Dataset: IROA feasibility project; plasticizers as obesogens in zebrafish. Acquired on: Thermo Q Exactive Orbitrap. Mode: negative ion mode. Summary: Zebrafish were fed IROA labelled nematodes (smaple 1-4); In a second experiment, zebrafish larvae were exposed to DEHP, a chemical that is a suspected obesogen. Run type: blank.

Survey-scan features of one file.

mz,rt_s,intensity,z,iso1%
642.857,329,6.4e3,-,-
306.944,329,7.0e3,-,-
160.842,329,6.5e3,-,-
112.989,329,5.9e3,-,-
102.019,329,5.9e3,-,-
202.970,330,1.8e4,-,-
198.894,330,1.6e4,-,-
330.922,330,1.4e4,-,-
156.962,330,1.1e4,-,-
184.970,331,1.4e4,-,-
94.980,331,1.0e4,-,-
80.974,331,3.2e4,-,-
259.875,331,1.8e4,-,-
246.944,331,1.7e4,-,-
100.988,332,4.6e4,-,-
208.917,332,1.1e4,-,-
100.988,332,4.9e4,-,-
136.932,332,7.2e3,-,-
196.921,332,3.7e4,-,-
308.915,333,1.2e4,-,-
196.941,333,1.0e4,-,-
178.957,333,1.5e4,-,-
149.009,333,6.5e3,-,-
212.966,333,5.9e3,-,-
157.979,333,6.4e3,-,-
238.878,334,1.1e4,-,-
88.901,334,4.8e4,-,-
148.943,334,1.2e4,-,-
140.980,335,1.0e4,-,-
144.976,335,1.4e4,-,-
219.950,335,9.9e3,-,-
446.899,335,1.2e4,-,-
100.988,336,4.4e4,-,-
290.933,336,9.9e3,-,-
313.946,336,6.7e3,-,-
132.995,336,1.6e4,-,-
157.979,337,1.2e4,-,-
136.932,337,1.1e4,-,-
229.963,337,1.2e4,-,-
138.965,337,2.4e4,-,-
208.947,337,1.7e4,-,-
197.940,337,6.0e3,-,-
103.999,337,6.3e3,-,-
302.898,338,6.8e3,-,-
88.902,338,4.5e4,-,-
328.907,338,1.2e4,-,-
219.893,338,1.1e4,-,-
256.902,339,1.1e4,-,-
352.931,339,6.7e3,-,-
308.930,339,6.5e3,-,-
222.947,339,1.5e4,-,-
344.880,340,6.6e3,-,-
530.879,340,1.5e4,-,-
196.941,340,1.0e4,-,-
180.899,340,6.3e3,-,-
180.999,341,1.2e4,-,-
231.978,341,1.1e4,-,-
263.939,342,1.3e4,-,-
91.026,342,7.3e3,-,-
162.988,342,9.4e3,-,-
344.879,343,1.1e4,-,-
158.009,343,6.9e3,-,-
96.966,343,5.9e3,-,-
162.982,343,2.0e4,-,-
306.944,343,6.5e3,-,-
134.865,343,6.0e3,-,-
308.930,344,6.0e3,-,-
290.933,345,1.1e4,-,-
238.878,345,1.0e4,-,-
85.007,345,5.9e3,-,-
140.980,345,9.4e3,-,-
232.914,345,8.4e3,-,-
419.906,345,6.1e3,-,-
208.917,346,1.3e4,-,-
227.900,346,5.8e3,-,-
230.975,346,9.8e3,-,-
100.988,347,4.0e4,-,-
374.911,347,1.3e4,-,-
132.995,347,1.3e4,-,-
313.946,347,6.1e3,-,-
82.971,347,1.6e4,-,-
198.894,347,1.1e4,-,-
256.902,347,1.1e4,-,-
96.009,347,1.1e4,-,-
156.963,347,1.2e4,-,-
238.878,348,1.2e4,-,-
100.985,348,1.1e4,-,-
114.989,349,9.6e3,-,-
100.988,349,4.6e4,-,-
189.999,349,1.7e4,-,-
352.931,350,6.1e3,-,-
100.988,350,4.1e4,-,-
231.932,350,5.9e3,-,-
78.958,350,1.4e4,-,-
88.901,351,3.8e4,-,-
144.945,351,1.0e4,-,-
112.989,351,9.3e3,-,-
73.996,351,1.2e4,-,-
440.886,351,1.2e4,-,-
229.963,351,1.1e4,-,-
536.897,352,1.3e4,-,-
231.955,352,1.1e4,-,-
178.977,352,1.0e4,-,-
137.981,352,6.7e3,-,-
107.025,353,8.9e3,-,-
216.939,353,7.9e3,-,-
102.949,353,7.6e3,-,-
156.963,353,1.2e4,-,-
89.024,354,2.4e4,-,-
112.989,354,6.8e3,-,-
100.988,354,3.3e4,-,-
120.002,354,1.1e4,-,-
144.992,354,9.0e3,-,-
108.020,355,1.3e4,-,-
87.019,355,1.2e4,-,-
198.894,355,1.0e4,-,-
259.876,356,1.7e4,-,-
82.971,356,1.5e4,-,-
328.907,356,9.9e3,-,-
128.010,356,9.4e3,-,-
246.970,356,9.3e3,-,-
184.970,356,1.4e4,-,-
74.024,356,1.4e4,-,-
143.009,356,6.1e3,-,-
246.944,357,1.3e4,-,-
112.989,357,6.6e3,-,-
148.944,357,8.9e3,-,-
156.962,357,1.1e4,-,-
219.893,358,1.4e4,-,-
80.974,358,3.0e4,-,-
100.988,359,3.1e4,-,-
238.877,359,1.1e4,-,-
112.989,359,6.9e3,-,-
160.842,359,1.5e4,-,-
127.999,360,2.1e4,-,-
127.051,360,1.4e4,-,-
256.901,360,9.2e3,-,-
162.004,361,1.0e4,-,-
217.962,361,1.0e4,-,-
136.932,361,1.1e4,-,-
90.981,361,9.8e3,-,-
84.028,361,6.1e3,-,-
148.955,361,1.5e4,-,-
211.981,362,2.0e4,-,-
138.965,362,1.3e4,-,-
172.970,362,1.3e4,-,-
157.979,362,9.4e3,-,-
232.914,362,1.0e4,-,-
238.878,362,1.0e4,-,-
154.974,362,8.9e3,-,-
320.886,362,7.6e3,-,-
219.025,363,8.5e3,-,-
222.947,363,1.2e4,-,-
201.015,364,2.3e4,-,-
174.004,364,2.2e4,-,-
155.010,364,2.2e4,-,-
103.999,364,1.7e4,-,-
104.035,364,9.3e3,-,-
185.020,365,1.2e4,-,-
146.010,365,3.1e4,-,-
143.009,365,9.9e3,-,-
246.944,365,1.4e4,-,-
178.957,365,1.5e4,-,-
374.912,366,1.0e4,-,-
196.941,366,9.7e3,-,-
90.980,366,8.7e3,-,-
219.893,366,1.3e4,-,-
149.009,367,2.7e4,-,-
446.902,367,1.0e4,-,-
134.009,368,1.3e4,-,-
198.894,368,1.0e4,-,-
256.901,368,9.3e3,-,-
272.052,368,8.4e3,-,-
231.956,369,1.2e4,-,-
97.004,369,2.3e4,-,-
162.004,369,9.1e3,-,-
344.880,369,8.4e3,-,-
112.989,370,1.2e4,-,-
162.839,371,1.3e4,-,-
226.928,371,1.1e4,-,-
124.004,371,8.5e3,-,-
93.007,371,2.1e4,-,-
219.025,371,8.8e3,-,-
82.971,371,1.5e4,-,-
344.880,372,8.1e3,-,-
158.009,372,2.5e4,-,-
111.973,372,9.9e3,-,-
133.014,372,3.0e4,-,-
87.019,372,1.1e4,-,-
88.901,372,3.8e4,-,-
144.975,373,9.3e3,-,-
219.949,373,6.6e3,-,-
104.007,373,9.1e3,-,-
330.923,373,8.4e3,-,-
269.855,373,7.8e3,-,-
137.981,374,1.0e4,-,-
318.829,374,9.5e3,-,-
340.937,374,8.6e3,-,-
203.030,374,9.0e3,-,-
176.020,375,1.1e4,-,-
231.025,375,1.7e4,-,-
148.955,375,1.0e4,-,-
101.007,375,2.5e4,-,-
112.999,376,4.6e4,-,-
140.980,376,9.0e3,-,-
229.963,376,8.7e3,-,-
89.075,376,4.9e4,-,-
173.020,376,9.2e3,-,-
131.018,377,1.1e4,-,-
104.035,377,9.9e3,-,-
138.964,377,1.1e4,-,-
103.014,377,4.9e4,-,-
73.996,377,1.1e4,-,-
290.933,378,9.2e3,-,-
312.895,378,9.1e3,-,-
123.902,378,8.8e3,-,-
156.962,378,1.1e4,-,-
134.009,378,1.1e4,-,-
286.934,378,1.1e4,-,-
446.902,378,9.4e3,-,-
302.898,379,1.1e4,-,-
85.012,379,1.3e4,-,-
142.014,379,2.9e4,-,-
127.999,379,1.7e4,-,-
185.020,379,1.2e4,-,-
372.901,379,8.9e3,-,-
256.901,379,8.8e3,-,-
115.999,379,3.8e4,-,-
320.886,380,7.5e3,-,-
160.025,381,2.0e4,-,-
87.019,381,1.2e4,-,-
226.928,381,1.0e4,-,-
91.093,381,8.3e3,-,-
71.013,381,8.0e3,-,-
148.944,381,1.2e4,-,-
94.004,381,8.5e3,-,-
231.931,381,1.1e4,-,-
127.999,382,1.7e4,-,-
124.004,382,8.9e3,-,-
90.980,382,1.1e4,-,-
172.036,382,7.6e3,-,-
238.878,383,1.3e4,-,-
132.995,383,8.7e3,-,-
117.019,383,1.4e4,-,-
317.942,383,8.8e3,-,-
272.052,383,8.0e3,-,-
263.939,383,7.1e3,-,-
204.015,384,9.1e3,-,-
222.936,384,8.3e3,-,-
89.075,384,5.0e4,-,-
88.899,384,4.0e4,-,-
128.959,384,1.1e4,-,-
88.901,385,3.0e4,-,-
90.980,385,1.0e4,-,-
340.936,385,8.5e3,-,-
203.031,385,7.9e3,-,-
170.833,385,7.7e3,-,-
73.996,385,1.1e4,-,-
253.058,385,8.0e3,-,-
139.015,385,3.0e4,-,-
219.893,386,1.3e4,-,-
88.901,386,1.7e4,-,-
305.942,386,1.2e4,-,-
90.019,386,1.0e4,-,-
107.036,387,7.5e3,-,-
230.042,387,7.3e3,-,-
144.923,387,1.2e4,-,-
228.026,387,7.0e3,-,-
94.004,388,9.4e3,-,-
312.895,388,7.6e3,-,-
185.020,389,1.5e4,-,-
131.018,389,1.1e4,-,-
197.940,389,8.1e3,-,-
269.053,389,7.5e3,-,-
127.999,389,1.3e4,-,-
85.012,389,1.2e4,-,-
530.880,390,9.4e3,-,-
109.004,390,1.4e4,-,-
258.037,390,8.4e3,-,-
334.921,390,9.7e3,-,-
86.007,391,1.4e4,-,-
134.009,391,9.3e3,-,-
146.036,391,7.6e3,-,-
230.042,391,7.2e3,-,-
85.012,391,1.2e4,-,-
208.917,391,1.1e4,-,-
146.046,392,1.5e4,-,-
147.041,392,1.0e4,-,-
91.094,392,9.2e3,-,-
118.966,392,7.8e3,-,-
212.031,392,7.6e3,-,-
144.975,393,7.6e3,-,-
88.899,393,4.0e4,-,-
231.932,393,1.1e4,-,-
132.995,393,1.1e4,-,-
208.947,393,9.6e3,-,-
90.912,393,7.4e3,-,-
89.024,394,3.2e4,-,-
115.015,394,2.3e4,-,-
127.999,394,1.7e4,-,-
175.036,394,1.1e4,-,-
101.024,394,9.6e3,-,-
130.051,394,9.2e3,-,-
94.994,394,7.6e3,-,-
140.035,394,6.3e3,-,-
196.941,394,1.0e4,-,-
440.888,394,8.8e3,-,-
219.893,394,1.2e4,-,-
165.041,394,6.5e3,-,-
239.042,394,6.3e3,-,-
90.980,395,1.1e4,-,-
148.944,395,9.3e3,-,-
186.052,395,1.3e4,-,-
163.063,395,8.6e3,-,-
169.026,395,4.5e4,-,-
155.991,395,3.5e4,-,-
187.035,395,3.4e4,-,-
199.981,395,2.6e4,-,-
185.057,395,1.6e4,-,-
183.041,395,1.6e4,-,-
215.031,395,1.4e4,-,-
210.052,395,1.4e4,-,-
226.047,395,1.3e4,-,-
189.999,395,1.2e4,-,-
224.031,395,9.4e3,-,-
160.976,395,8.6e3,-,-
156.030,395,8.5e3,-,-
237.063,395,7.5e3,-,-
109.986,395,7.1e3,-,-
295.069,395,6.5e3,-,-
196.036,396,9.7e3,-,-
113.017,396,6.3e3,-,-
198.894,397,1.3e4,-,-
308.915,397,1.1e4,-,-
89.075,397,3.8e4,-,-
127.999,397,1.4e4,-,-
261.951,397,1.0e4,-,-
256.955,397,8.0e3,-,-
172.025,397,7.2e3,-,-
91.094,397,7.2e3,-,-
125.899,397,6.7e3,-,-
94.041,397,6.6e3,-,-
88.899,397,3.4e4,-,-
90.912,397,7.3e3,-,-
244.058,397,6.5e3,-,-
112.989,398,1.9e4,-,-
242.042,398,1.7e4,-,-
151.015,398,8.6e3,-,-
184.036,398,1.2e4,-,-
181.025,398,9.8e3,-,-
96.032,398,8.8e3,-,-
142.026,398,8.8e3,-,-
162.041,398,7.8e3,-,-
171.041,398,4.7e4,-,-
97.040,398,4.1e4,-,-
89.024,398,3.0e4,-,-
199.036,398,9.3e3,-,-
158.057,398,6.9e3,-,-
167.991,398,6.7e3,-,-
158.046,398,6.7e3,-,-
92.974,398,6.4e3,-,-
193.073,398,6.2e3,-,-
117.030,398,1.3e4,-,-
204.980,398,8.3e3,-,-
320.887,398,7.3e3,-,-
74.024,399,2.0e4,-,-
90.981,399,1.1e4,-,-
167.046,399,1.0e4,-,-
80.025,399,1.0e4,-,-
268.953,400,9.8e3,-,-
142.975,400,6.2e3,-,-
93.028,400,6.1e3,-,-
86.024,401,4.8e4,-,-
180.900,401,1.1e4,-,-
153.050,401,7.1e3,-,-
222.936,401,6.1e3,-,-
144.030,401,3.9e4,-,-
186.052,401,1.1e4,-,-
222.947,401,8.0e3,-,-
140.035,401,6.7e3,-,-
127.999,401,1.3e4,-,-
124.004,401,8.8e3,-,-
200.068,401,8.2e3,-,-
96.020,401,8.2e3,-,-
96.009,402,4.8e4,-,-
94.041,402,6.4e3,-,-
71.013,402,5.8e3,-,-
89.024,402,2.7e4,-,-
231.956,402,9.8e3,-,-
109.986,402,6.9e3,-,-
95.025,402,3.8e4,-,-
374.911,402,8.7e3,-,-
94.994,402,6.8e3,-,-
131.018,402,8.8e3,-,-
144.976,402,7.8e3,-,-
192.042,403,8.8e3,-,-
184.072,403,1.0e4,-,-
90.009,403,9.9e3,-,-
91.093,403,7.0e3,-,-
89.075,403,2.6e4,-,-
